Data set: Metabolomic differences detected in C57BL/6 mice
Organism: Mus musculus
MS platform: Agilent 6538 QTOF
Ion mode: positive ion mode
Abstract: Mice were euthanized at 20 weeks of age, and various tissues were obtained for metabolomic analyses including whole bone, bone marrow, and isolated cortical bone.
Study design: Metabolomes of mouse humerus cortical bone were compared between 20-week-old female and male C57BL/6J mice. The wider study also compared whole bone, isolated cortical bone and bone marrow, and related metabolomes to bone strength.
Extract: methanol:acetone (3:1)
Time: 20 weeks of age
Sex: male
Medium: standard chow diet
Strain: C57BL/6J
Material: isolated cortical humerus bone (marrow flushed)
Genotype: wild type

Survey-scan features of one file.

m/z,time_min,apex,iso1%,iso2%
158.959,0.19,2.2e4,-,-
124.082,0.21,7.2e4,-,-
105.951,0.21,4.3e4,-,-
103.127,0.21,2.2e4,-,-
150.123,0.28,2.0e4,-,-
102.127,0.30,2.5e5,-,-
122.095,0.30,1.6e5,-,-
294.932,0.37,1.6e4,-,-
643.288,0.83,6.2e4,36,-
553.251,0.83,2.3e4,-,-
736.538,0.83,1.6e4,49,14
686.434,0.83,1.6e4,-,-
453.312,0.83,1.3e4,-,-
425.281,0.83,1.2e4,18,-
659.281,0.85,3.3e4,37,8
682.358,0.85,1.9e4,41,-
685.432,0.85,1.2e4,-,-
343.216,0.87,3.6e4,22,-
693.449,0.87,1.2e4,-,-
359.216,0.89,1.3e5,-,-
521.299,0.89,6.0e4,-,-
383.215,0.89,3.5e4,-,-
477.279,0.89,3.4e4,-,-
398.235,0.89,2.7e4,-,-
433.251,0.89,1.1e4,-,-
565.324,0.92,8.6e4,-,-
298.340,0.92,3.5e4,-,-
610.360,0.92,3.4e4,-,-
304.292,0.92,3.2e4,-,-
332.325,0.92,3.1e4,-,-
270.311,0.92,2.6e4,-,-
361.229,0.92,1.8e4,-,-
326.373,0.92,1.8e4,-,-
491.292,0.92,1.0e4,-,-
637.383,0.92,1.0e4,-,-
179.140,0.94,1.7e4,-,-
560.407,0.98,2.2e6,32,6
516.380,0.98,1.1e6,32,6
460.262,0.98,1.0e6,27,5
472.353,0.98,4.7e5,34,-
